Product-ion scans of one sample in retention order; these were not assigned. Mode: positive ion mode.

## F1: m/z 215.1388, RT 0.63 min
ProductMz: 116.0683; 121.0721; 124.0743; 130.0675; 132.0663; 133.0758; 134.0955; 141.0673; 145.0753; 157.0774; 158.0809; 159.0921; 160.0937; 170.0772; 172.0775; 174.0954; 177.1026; 184.0750
RA: 8228; 6602; 3665; 4175; 6021; 7065; 5850; 4053; 4248; 4661; 6797; 6724; 4709; 9634; 4514; 4272; 10000; 3933

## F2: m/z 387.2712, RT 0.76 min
ProductMz: 102.0555; 112.0859; 140.0783; 144.0820; 150.0570; 157.1326; 167.0804; 169.0939; 169.1332; 175.1226; 198.1238; 211.1541; 215.1407; 225.1698; 231.1687; 274.1900; 385.1789; 387.2710
RA: 2886; 4546; 2732; 2668; 2312; 2849; 2299; 2363; 4202; 2976; 5186; 6206; 3206; 5581; 2299; 3320; 2656; 10000

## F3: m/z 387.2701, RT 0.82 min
ProductMz: 112.0866; 114.0928; 132.1023; 140.0811; 141.0670; 157.1075; 167.0805; 169.1336; 180.1115; 197.1298; 198.1215; 211.1542; 215.1379; 228.1809; 257.1577; 274.1857; 370.2435; 387.2697
RA: 3174; 2969; 2568; 3413; 2739; 4658; 3333; 2832; 2512; 2808; 3904; 5913; 2922; 2866; 3047; 5630; 4280; 10000

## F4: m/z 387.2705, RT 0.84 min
ProductMz: 110.0696; 129.1036; 140.0831; 161.1060; 167.0802; 169.1326; 188.0688; 197.1311; 198.1251; 211.1560; 212.1071; 215.1424; 225.1678; 228.1817; 257.1612; 274.1856; 370.2427; 387.2708
RA: 2129; 3528; 4131; 2140; 2129; 3135; 2690; 2224; 3198; 6440; 2373; 2394; 3792; 4575; 2426; 4185; 4937; 10000

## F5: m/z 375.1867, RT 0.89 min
ProductMz: 102.0537; 129.1019; 130.0481; 146.0661; 148.0617; 157.0620; 181.0630; 197.1292; 199.0714; 202.1038; 213.1250; 216.0966; 217.1319; 244.0937; 244.1339; 274.1365; 373.1723; 375.1834
RA: 5112; 6509; 9287; 4741; 7935; 7690; 10000; 5674; 5088; 5063; 4890; 9360; 7002; 6265; 4668; 5283; 7397; 4988

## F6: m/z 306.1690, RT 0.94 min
ProductMz: 110.0676; 120.0804; 123.0444; 129.1020; 144.0780; 155.0818; 159.1132; 161.0639; 178.0522; 183.0822; 196.9898; 205.0967; 206.9831; 217.1022; 288.1580; 304.1175; 304.1530; 306.1671
RA: 3550; 4058; 8965; 2732; 2732; 3257; 10000; 3625; 2700; 3535; 4739; 2625; 3147; 3086; 4336; 2979; 4058; 9814

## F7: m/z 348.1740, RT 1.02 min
ProductMz: 102.0532; 110.0713; 126.0551; 136.0749; 138.0523; 139.0868; 144.0653; 167.0820; 171.0771; 173.1296; 183.1116; 189.0873; 190.0860; 197.1264; 201.1231; 202.0847; 219.0807; 258.1123
RA: 3499; 2323; 6416; 2805; 2634; 2961; 2280; 10000; 4221; 2153; 5015; 8696; 2537; 3499; 8950; 2209; 2139; 2522

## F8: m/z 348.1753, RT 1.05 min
ProductMz: 102.0535; 123.0433; 126.0552; 129.0649; 129.1034; 136.0760; 139.0856; 159.0923; 167.0800; 168.0836; 171.0767; 174.0914; 183.1124; 189.0875; 200.0679; 201.1218; 258.1124; 346.1251
RA: 1753; 1895; 2017; 1809; 2422; 2130; 2026; 1565; 10000; 2413; 1707; 2102; 1537; 2998; 1639; 1951; 2837; 1838

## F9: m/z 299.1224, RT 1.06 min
ProductMz: 136.0390; 136.0646; 142.0862; 149.0797; 150.0549; 152.0449; 160.0381; 160.0765; 174.0894; 178.0868; 194.0813; 195.1136; 206.0762; 222.0789; 228.1002; 236.0899; 243.1287; 246.0764
RA: 3218; 2905; 3015; 3267; 3438; 6406; 4797; 2969; 2688; 3218; 10000; 2844; 2812; 7798; 3110; 5107; 3267; 3970

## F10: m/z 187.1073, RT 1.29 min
ProductMz: 94.0656; 107.0743; 110.0700; 115.0531; 116.0482; 118.0671; 119.0757; 123.0482; 128.0485; 131.0679; 132.0820; 144.0799; 145.0857; 158.0934; 160.1101; 170.0602; 172.0748; 173.0820
RA: 1549; 3965; 1766; 1766; 1766; 1693; 1946; 2361; 2180; 2450; 1604; 10000; 2343; 1946; 1910; 1874; 1820; 2450

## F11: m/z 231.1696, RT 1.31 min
ProductMz: 102.0551; 110.0712; 115.0543; 116.0688; 131.0548; 131.0710; 134.0589; 142.0649; 146.0610; 147.0658; 151.0639; 158.0242; 174.0519; 188.0693; 188.1074; 191.1136; 214.0849; 217.0691
RA: 6704; 6553; 4644; 5508; 4270; 5581; 10000; 5991; 6665; 4495; 6592; 4006; 4346; 6631; 4419; 4944; 7603; 5469

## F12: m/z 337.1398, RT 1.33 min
ProductMz: 120.0793; 136.0760; 143.0828; 144.0808; 156.0811; 168.0807; 170.0608; 176.0814; 176.1077; 183.0619; 184.0774; 203.0861; 210.0880; 228.1031; 230.0767; 253.0899; 301.1154; 337.1412
RA: 6768; 5884; 3792; 6138; 10000; 5537; 5303; 4163; 4302; 5278; 5347; 5278; 4348; 3906; 5000; 4141; 3767; 3792

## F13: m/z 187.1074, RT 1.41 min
ProductMz: 95.0499; 103.0546; 107.0726; 118.0657; 120.0212; 127.0593; 128.0516; 130.0627; 131.0693; 141.1038; 142.0631; 144.0804; 145.0859; 146.0539; 158.0981; 170.0604; 172.0750; 173.0834
RA: 1450; 1366; 4402; 3203; 1332; 1433; 2242; 3052; 1821; 1265; 1636; 10000; 2866; 1821; 1484; 3828; 2091; 2141

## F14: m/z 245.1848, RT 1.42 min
ProductMz: 107.0475; 117.0563; 120.0815; 121.9890; 128.0381; 129.0695; 132.0829; 142.0717; 143.0751; 146.0625; 156.0799; 158.0908; 168.0771; 186.0881; 187.0966; 214.0829; 229.1071; 231.0901
RA: 2800; 2201; 2148; 2113; 2095; 3538; 1990; 2377; 2130; 4102; 10000; 2712; 3115; 2113; 3311; 3997; 3115; 3328

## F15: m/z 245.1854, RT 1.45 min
ProductMz: 105.0701; 120.0792; 129.0693; 130.0641; 133.0738; 136.0732; 144.0804; 156.0808; 157.0831; 158.0949; 160.0732; 185.0998; 188.0696; 202.0920; 214.0851; 216.0680; 229.1105; 231.0884
RA: 2157; 1890; 5811; 5293; 3086; 2063; 5356; 10000; 1984; 2426; 2708; 1984; 2015; 1984; 5371; 2111; 1921; 1984

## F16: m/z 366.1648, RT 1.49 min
ProductMz: 114.0550; 120.0797; 124.0813; 129.1048; 130.0900; 136.0751; 142.0502; 156.0791; 160.1006; 160.1191; 166.0840; 172.1130; 178.0896; 189.0561; 197.1454; 230.1179; 300.1176; 364.1766
RA: 3376; 7715; 1958; 2317; 2039; 10000; 6523; 2593; 2202; 2056; 2251; 4697; 2693; 2300; 2089; 2104; 2072; 2169

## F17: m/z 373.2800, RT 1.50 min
ProductMz: 127.0871; 128.0634; 129.1004; 130.0539; 130.0839; 144.0819; 147.1113; 156.0812; 159.1145; 161.0954; 167.0812; 184.1126; 187.1100; 197.1581; 199.1763; 229.1545; 237.1315; 328.1544
RA: 2676; 3340; 10000; 2920; 3030; 2788; 2676; 2654; 3208; 2766; 3584; 3120; 3186; 3142; 3584; 5684; 3384; 3030

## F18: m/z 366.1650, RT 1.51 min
ProductMz: 102.0528; 107.0484; 114.0535; 120.0807; 130.0856; 136.0743; 142.0504; 147.1117; 164.1055; 166.0836; 221.1272; 223.1067; 237.0801; 276.0881; 279.1062; 291.1270; 364.1876; 366.1666
RA: 4290; 2844; 5068; 5400; 4468; 9399; 10000; 3511; 2688; 4199; 3555; 2778; 2778; 3110; 2979; 2979; 3777; 3445

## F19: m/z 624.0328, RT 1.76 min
ProductMz: 331.9516; 393.9693; 415.9719; 455.9865; 475.9913; 477.9869; 540.0062; 541.0051; 558.0149; 622.0288; 624.0344
RA: 209; 219; 254; 353; 378; 463; 1462; 215; 581; 10000; 320

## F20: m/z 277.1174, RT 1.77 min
ProductMz: 107.0470; 120.0791; 136.0780; 144.0799; 149.0217; 155.0698; 156.0800; 166.0870; 170.0741; 184.0737; 186.0905; 188.0697; 191.0896; 202.0853; 204.1053; 218.1125; 233.1653; 260.0964
RA: 3999; 10000; 4180; 9229; 8281; 4282; 7793; 5024; 4666; 4307; 7666; 5513; 4385; 4102; 4128; 4512; 3923; 5103

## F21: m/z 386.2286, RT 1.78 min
ProductMz: 110.0706; 111.0529; 120.0798; 129.1003; 137.0182; 141.1013; 151.0359; 156.0763; 157.1035; 171.1112; 174.0985; 192.0672; 225.1302; 340.2225; 341.2137; 384.1502; 384.1820; 386.2280
RA: 9565; 2214; 2396; 2123; 2159; 2087; 2286; 10000; 2468; 1979; 1960; 2849; 2196; 4302; 3086; 2051; 2886; 9673

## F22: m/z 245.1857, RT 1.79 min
ProductMz: 129.0693; 130.0646; 131.0689; 132.0783; 144.0802; 146.0602; 155.0722; 156.0802; 168.0798; 170.0608; 174.0898; 186.0918; 187.0900; 188.0718; 200.0456; 214.0853; 229.1080; 230.1136
RA: 4434; 2462; 1088; 1082; 1599; 1334; 1088; 10000; 1686; 1958; 1997; 2010; 1288; 1194; 1102; 3967; 4492; 1168

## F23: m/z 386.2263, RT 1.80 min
ProductMz: 110.0705; 130.0635; 136.0764; 156.0772; 173.0932; 182.0904; 189.0566; 197.1269; 226.1118; 246.1061; 294.1270; 321.1413; 327.1366; 340.2202; 342.2302; 369.1651; 384.1573; 386.2296
RA: 9473; 1746; 3052; 4458; 1831; 2373; 1898; 2000; 1814; 1780; 1847; 1831; 1797; 5459; 2288; 2017; 2000; 10000

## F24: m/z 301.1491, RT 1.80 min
ProductMz: 107.0488; 112.1117; 140.0694; 142.0607; 142.0851; 148.0771; 151.0286; 152.0454; 157.1326; 161.1062; 162.1095; 207.1108; 211.0835; 240.1051; 254.1138; 255.0644; 256.0945; 273.1091
RA: 2900; 2925; 2925; 4646; 3372; 2830; 3042; 10000; 3396; 6582; 3066; 5000; 3020; 3159; 3137; 3491; 3066; 3042

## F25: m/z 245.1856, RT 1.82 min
ProductMz: 107.0480; 128.0609; 129.0694; 130.0646; 132.0813; 144.0814; 154.0655; 156.0803; 160.0774; 170.0582; 174.0903; 184.0735; 184.1020; 186.0920; 188.0699; 200.0461; 214.0853; 229.1101
RA: 1697; 2605; 4648; 2080; 1855; 2812; 2108; 10000; 1584; 1677; 1621; 1547; 1641; 3169; 1537; 1584; 9307; 5444

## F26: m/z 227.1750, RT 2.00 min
ProductMz: 105.0439; 108.0406; 110.0730; 126.0537; 130.0641; 131.0502; 143.0731; 144.0799; 148.0474; 154.0647; 158.0267; 158.0972; 162.0584; 168.0788; 172.0414; 181.1323; 183.0662; 212.0377
RA: 1814; 2095; 2712; 2712; 2642; 2113; 6689; 3628; 1954; 2622; 2360; 10000; 2571; 3257; 1620; 1602; 1866; 4226

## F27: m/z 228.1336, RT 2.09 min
ProductMz: 118.0641; 130.0654; 141.0689; 142.0637; 143.0726; 144.0806; 146.0593; 154.0648; 156.0802; 157.0891; 158.0963; 167.0731; 168.0798; 170.0583; 170.0950; 188.0694; 196.0740; 214.0847
RA: 584; 2183; 377; 682; 6162; 1229; 1210; 1807; 1602; 1005; 10000; 735; 3813; 333; 434; 433; 343; 406

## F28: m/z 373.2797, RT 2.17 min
ProductMz: 123.0428; 129.1015; 152.1434; 158.0914; 162.0568; 181.0594; 188.0669; 190.0475; 197.1637; 213.0552; 214.1939; 224.1724; 225.1510; 240.0413; 242.1877; 251.1457; 255.1256; 267.1136
RA: 3025; 10000; 1765; 1870; 3635; 1888; 2500; 2063; 4214; 1906; 2551; 2448; 2710; 2010; 2080; 2203; 1853; 1906

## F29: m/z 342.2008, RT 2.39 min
ProductMz: 120.0808; 129.1004; 136.0748; 141.1034; 151.0870; 155.1163; 158.1148; 162.0573; 166.0870; 183.1116; 186.1229; 200.1351; 265.0504; 283.0603; 284.1153; 294.1679; 311.1557; 340.1493
RA: 5103; 3730; 4417; 9976; 3452; 5508; 3298; 3984; 3452; 4290; 6953; 10000; 4214; 5229; 4060; 3425; 3298; 4924

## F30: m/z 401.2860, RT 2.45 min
ProductMz: 110.0727; 112.0866; 120.0810; 129.1017; 136.0740; 181.0968; 183.1478; 190.0845; 193.0939; 195.0833; 210.1565; 225.1712; 238.0532; 258.1447; 270.1241; 288.2016; 354.2029; 401.2852
RA: 6328; 4124; 3320; 10000; 5283; 2993; 2925; 2274; 2274; 2358; 2345; 3813; 2147; 2317; 2457; 2203; 3433; 7417

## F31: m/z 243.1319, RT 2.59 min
ProductMz: 103.0531; 119.0626; 120.0811; 121.0697; 130.0861; 140.0538; 142.0626; 146.0593; 150.0938; 169.0755; 170.0593; 173.0579; 183.1078; 197.0710; 198.0749; 215.0795; 216.0865; 225.0671
RA: 2087; 1064; 1186; 942; 942; 983; 1276; 1113; 991; 1040; 5151; 991; 1024; 10000; 3525; 5840; 1625; 1218

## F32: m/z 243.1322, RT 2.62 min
ProductMz: 96.0436; 103.0554; 105.0689; 107.0492; 107.0725; 123.0439; 124.0768; 150.0929; 157.0895; 169.0745; 170.0576; 170.1012; 179.0621; 183.1048; 186.0887; 197.0707; 199.0905; 215.0814
RA: 2942; 3369; 2072; 2666; 1561; 1520; 2527; 2472; 1754; 1934; 2722; 1630; 1588; 1630; 1616; 10000; 1754; 6118

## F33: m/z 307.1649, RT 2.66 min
ProductMz: 116.0692; 119.0844; 135.1019; 140.1085; 162.0526; 164.0711; 164.1039; 175.1239; 176.0684; 179.1190; 189.0958; 203.0358; 216.0969; 220.1357; 229.0919; 260.0887; 288.1244; 307.1642
RA: 8161; 7727; 4540; 4632; 5582; 5031; 5368; 4479; 9816; 5306; 4510; 5245; 4479; 7114; 4510; 4479; 4663; 10000

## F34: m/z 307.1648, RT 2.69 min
ProductMz: 96.0422; 114.0540; 116.0709; 120.0790; 129.1040; 137.0602; 148.0753; 150.0930; 165.0416; 176.0685; 220.1354; 238.1556; 260.1278; 262.1609; 264.0746; 287.1376; 305.1495; 307.1640
RA: 3986; 5060; 4940; 10000; 6014; 4841; 4500; 4451; 5134; 3764; 3863; 4303; 4204; 3887; 3691; 4303; 4155; 9191

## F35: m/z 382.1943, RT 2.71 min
ProductMz: 102.0529; 110.0701; 120.0796; 123.0442; 136.0745; 146.0591; 156.0763; 161.0732; 165.0527; 172.0866; 173.0889; 173.1287; 174.0877; 182.0788; 203.1165; 221.1203; 276.1118; 281.1240
RA: 2488; 5073; 6284; 4285; 6284; 6787; 5195; 2678; 3889; 4866; 2629; 10000; 2472; 3103; 2881; 2615; 3181; 2756

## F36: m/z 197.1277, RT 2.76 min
ProductMz: 109.0517; 123.0406; 125.0238; 128.0785; 130.0661; 134.0959; 139.0382; 140.0463; 148.1139; 154.1049; 158.1183; 160.1005; 167.0773; 168.0813; 174.0680; 184.1113; 187.0819; 195.0889
RA: 1720; 1790; 6973; 1766; 1537; 3508; 2637; 10000; 1582; 1582; 2202; 1790; 2500; 2041; 1720; 2844; 1605; 1560

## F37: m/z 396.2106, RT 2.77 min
ProductMz: 120.0810; 129.1019; 133.0753; 136.0768; 152.0718; 164.1042; 165.0550; 182.0808; 187.1435; 195.0831; 201.0931; 203.0921; 216.1076; 229.1540; 240.1314; 352.1838; 394.1833; 396.2072
RA: 2039; 2783; 1320; 1409; 1108; 1115; 1122; 1860; 10000; 1177; 1115; 1300; 1231; 1484; 1183; 1750; 1135; 1190

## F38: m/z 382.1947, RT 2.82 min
ProductMz: 96.0838; 103.0513; 110.0704; 120.0810; 123.0443; 130.0849; 136.0759; 146.0602; 147.0448; 156.0759; 165.0551; 173.1278; 174.1312; 182.0829; 192.0658; 193.1358; 209.0803; 338.2050
RA: 867; 905; 1643; 1648; 983; 863; 5117; 3499; 960; 1246; 2229; 10000; 877; 1394; 1689; 835; 1250; 863

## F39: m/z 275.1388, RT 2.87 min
ProductMz: 120.0786; 129.0699; 131.0655; 132.0806; 139.0387; 146.0598; 156.0792; 159.0910; 172.0754; 176.0798; 184.0750; 189.1014; 198.1513; 201.1023; 202.0845; 216.0915; 231.1126; 241.0896
RA: 3564; 3015; 2424; 5098; 1648; 1835; 3472; 1844; 2269; 2820; 10000; 1699; 1907; 1637; 5576; 1741; 1648; 1793

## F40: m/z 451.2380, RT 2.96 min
ProductMz: 110.0723; 116.0698; 120.0804; 129.1006; 136.0771; 146.0582; 148.0744; 159.0758; 182.0790; 183.1125; 187.0729; 195.0640; 215.1376; 235.0899; 263.1370; 303.1369; 316.1621; 449.2214
RA: 6616; 4961; 10000; 9746; 6055; 6157; 4121; 4275; 5088; 5015; 4199; 8369; 6973; 4580; 4988; 4045; 4224; 5825

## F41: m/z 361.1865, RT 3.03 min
ProductMz: 120.0798; 123.0909; 129.1016; 151.0863; 179.0816; 197.1282; 201.1226; 207.0792; 211.0749; 214.1055; 219.1485; 235.0754; 239.0716; 243.1340; 253.0859; 281.0800; 299.0938; 361.1830
RA: 3418; 2030; 3733; 4917; 3311; 1783; 2637; 3110; 2161; 1949; 3237; 10000; 3906; 2064; 4197; 1979; 2671; 1790

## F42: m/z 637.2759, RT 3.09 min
ProductMz: 120.0797; 136.0742; 147.1119; 165.0551; 173.1228; 181.0455; 201.1209; 231.0977; 273.0736; 274.0775; 315.0835; 329.0983; 330.1016; 341.0998; 357.0978; 358.1002; 609.2886; 637.2755
RA: 1818; 2051; 1934; 1847; 2119; 1866; 1904; 2147; 8579; 4744; 2041; 3237; 2788; 2012; 10000; 4460; 2012; 6094

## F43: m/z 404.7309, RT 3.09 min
ProductMz: 110.0712; 116.0694; 120.0811; 129.1031; 130.0874; 132.0983; 136.0763; 143.1183; 171.1138; 173.1292; 181.0489; 187.1066; 191.1174; 215.1346; 240.1368; 263.1413; 349.1818; 403.1808
RA: 1793; 2147; 10000; 6167; 1831; 2568; 4946; 2617; 1764; 1965; 3567; 1888; 1860; 2830; 2311; 2272; 1821; 2224

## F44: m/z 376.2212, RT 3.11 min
ProductMz: 110.0719; 120.0805; 121.0891; 129.0651; 129.1015; 136.0763; 141.1012; 156.0740; 183.1157; 186.0894; 207.1127; 215.1381; 233.1643; 234.1675; 279.1696; 328.1271; 374.1981; 376.2199
RA: 1256; 1495; 872; 1047; 2051; 1136; 953; 1226; 1017; 1038; 889; 1555; 10000; 1517; 1248; 966; 927; 4231

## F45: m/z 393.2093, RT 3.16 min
ProductMz: 110.0700; 120.0791; 129.1015; 136.0761; 156.0739; 165.0550; 167.1196; 182.0813; 185.1640; 201.1247; 203.0711; 223.0620; 231.1117; 244.1286; 249.1593; 259.1030; 281.1476; 393.2082
RA: 1389; 1133; 1166; 1259; 562; 753; 554; 474; 1274; 498; 468; 564; 634; 588; 646; 514; 588; 10000

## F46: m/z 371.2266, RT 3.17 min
ProductMz: 110.0694; 120.0833; 123.0457; 129.0670; 129.1017; 132.1001; 143.1192; 148.0738; 169.1355; 170.1152; 175.0856; 196.1446; 197.1275; 214.1062; 214.1528; 215.1394; 295.0995; 369.1447
RA: 2091; 3262; 1930; 3987; 2993; 1805; 2207; 1752; 2172; 1957; 2878; 6919; 10000; 4924; 3887; 5371; 1725; 2306

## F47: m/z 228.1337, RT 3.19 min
ProductMz: 105.0693; 107.0701; 111.0640; 113.0566; 115.0558; 116.0569; 121.0643; 143.0717; 152.0686; 154.0638; 159.0989; 165.1007; 167.0079; 168.0808; 181.0748; 182.0782; 183.0900; 199.0853
RA: 1785; 1941; 1837; 1681; 1958; 1854; 1768; 2686; 1716; 3484; 1958; 1630; 1611; 1594; 10000; 2478; 1941; 4749

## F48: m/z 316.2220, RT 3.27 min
ProductMz: 96.0440; 119.0822; 120.0816; 122.0605; 129.1034; 137.0594; 146.0961; 156.0784; 157.1326; 162.0568; 185.1271; 188.0690; 202.0917; 224.1069; 235.0838; 270.1074; 300.1240; 314.1413
RA: 2001; 1006; 1827; 1074; 1158; 1085; 4114; 1248; 10000; 1127; 1038; 1006; 1164; 1263; 974; 1338; 1295; 1375

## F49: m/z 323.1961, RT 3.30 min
ProductMz: 96.0442; 110.0665; 120.0813; 121.0809; 123.0434; 130.0866; 132.0815; 136.0747; 156.0767; 160.0760; 164.0739; 180.1011; 183.0795; 191.0824; 192.1026; 225.1222; 243.1102; 323.1969
RA: 1823; 1582; 3972; 1783; 3076; 2632; 1572; 1880; 1582; 1852; 1976; 2566; 2285; 1909; 1572; 2015; 1620; 10000

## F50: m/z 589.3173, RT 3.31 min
ProductMz: 132.1024; 136.0746; 147.0769; 157.0971; 173.1289; 185.0937; 187.1426; 200.1401; 201.1221; 203.1016; 211.1427; 215.1369; 228.1334; 229.1201; 231.0972; 233.1491; 245.1103; 286.1411
RA: 6196; 5234; 6040; 4407; 9600; 6016; 5322; 5840; 4878; 6196; 4497; 9106; 10000; 6333; 7495; 4229; 5771; 4272

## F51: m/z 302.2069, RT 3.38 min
ProductMz: 105.0705; 120.0481; 132.1016; 139.0869; 142.0293; 143.1180; 144.1206; 160.0771; 163.0383; 171.1121; 184.0786; 217.0917; 255.1161; 256.1003; 256.1310; 257.1365; 287.1404; 300.1231
RA: 519; 462; 1118; 710; 469; 10000; 1285; 1155; 502; 994; 492; 506; 529; 482; 465; 459; 542; 492

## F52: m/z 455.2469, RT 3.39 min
ProductMz: 110.0696; 120.0798; 129.1013; 136.0748; 141.0669; 156.0792; 166.0859; 169.1351; 197.1251; 199.0748; 229.1540; 243.1345; 247.1070; 264.1391; 308.0668; 323.0911; 351.0857; 453.2081
RA: 2642; 6826; 2469; 5918; 2233; 2642; 2842; 2395; 2681; 4565; 4033; 2321; 3672; 2778; 2295; 2927; 8213; 10000

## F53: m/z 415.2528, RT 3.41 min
ProductMz: 116.0715; 120.0806; 129.1035; 136.0764; 138.0910; 159.1121; 166.0873; 174.0725; 202.1069; 216.1013; 217.1111; 229.1545; 272.1268; 290.1368; 291.1363; 370.1745; 413.1796; 413.1928
RA: 1996; 3696; 2111; 2445; 2646; 3237; 1873; 2025; 3103; 2178; 2988; 3525; 1881; 10000; 2111; 1853; 2120; 2568

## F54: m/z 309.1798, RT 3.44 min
ProductMz: 96.0453; 107.0492; 130.0653; 144.0833; 146.0598; 159.0903; 180.0989; 188.0706; 197.0351; 201.0791; 220.0957; 220.1328; 234.0898; 239.1578; 247.0668; 290.1380; 307.1449; 309.1794
RA: 8495; 6644; 7295; 4664; 4115; 4092; 5315; 5705; 4115; 4742; 4403; 3753; 10000; 3675; 4376; 4349; 4325; 6149

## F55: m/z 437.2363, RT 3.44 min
ProductMz: 110.0710; 116.0693; 120.0811; 129.1024; 130.0668; 136.0760; 139.0386; 141.0670; 164.1107; 166.0839; 173.0937; 173.1307; 177.1009; 201.1256; 205.0956; 229.1177; 293.1466; 437.2362
RA: 3542; 2297; 9126; 4956; 2144; 4905; 2568; 2106; 2067; 3748; 2297; 4519; 4417; 3748; 2336; 2067; 2220; 10000

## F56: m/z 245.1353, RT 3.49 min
ProductMz: 91.0536; 93.0699; 107.0847; 117.0697; 119.0856; 120.0909; 121.1008; 131.0861; 133.0994; 135.1170; 137.0961; 145.1025; 147.0794; 149.0963; 161.0949; 163.1102; 179.1085; 191.1076
RA: 1926; 1123; 1912; 1571; 6050; 1421; 10000; 2942; 1705; 2588; 2573; 3306; 1137; 3079; 1536; 6846; 1237; 2480

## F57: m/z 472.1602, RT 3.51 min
ProductMz: 110.0718; 120.0807; 129.1008; 134.0949; 136.0747; 141.0676; 163.0383; 173.1266; 177.0544; 221.0794; 229.1530; 264.0857; 313.1176; 329.1012; 360.1420; 388.1399; 470.2326; 472.1600
RA: 688; 1292; 1296; 688; 1292; 750; 706; 676; 779; 1010; 1136; 1030; 1346; 787; 1593; 688; 723; 10000

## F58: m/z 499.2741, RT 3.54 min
ProductMz: 99.0441; 110.0709; 120.0820; 129.1028; 133.0853; 136.0751; 143.1161; 147.1110; 155.0702; 156.0754; 166.0865; 167.0812; 181.0495; 201.1222; 207.0641; 215.1382; 285.0201; 497.2316
RA: 5669; 4966; 4658; 10000; 4353; 4258; 6001; 5767; 5391; 6470; 5225; 5200; 4941; 5811; 4424; 6870; 4470; 6543

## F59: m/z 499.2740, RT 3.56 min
ProductMz: 99.0430; 111.0435; 120.0789; 129.1009; 133.0853; 133.1012; 136.0754; 143.1206; 155.0723; 156.0124; 157.1321; 167.0817; 185.1277; 212.0949; 215.1395; 226.1171; 483.2550; 497.2359
RA: 6021; 9346; 7793; 10000; 9976; 4563; 7378; 4636; 4563; 5898; 6382; 4783; 4685; 4661; 5269; 5923; 5317; 4636

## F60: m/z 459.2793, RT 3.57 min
ProductMz: 120.0809; 129.1023; 132.1019; 133.0855; 136.0744; 177.1109; 185.1304; 189.0876; 199.1804; 201.1222; 215.1375; 217.0831; 227.1111; 229.1185; 231.0639; 247.1096; 283.0959; 325.1071
RA: 6143; 9683; 4978; 6143; 5913; 7163; 4683; 7690; 4851; 10000; 5381; 5337; 4958; 7100; 4788; 4958; 7266; 6250

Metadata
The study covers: Homo sapiens, Rattus norvegicus
Acquired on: maXis
Preparation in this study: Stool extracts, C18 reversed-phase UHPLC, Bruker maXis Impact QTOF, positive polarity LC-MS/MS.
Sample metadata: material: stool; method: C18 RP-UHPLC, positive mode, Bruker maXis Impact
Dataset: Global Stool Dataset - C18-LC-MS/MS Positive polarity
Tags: Stool
Repository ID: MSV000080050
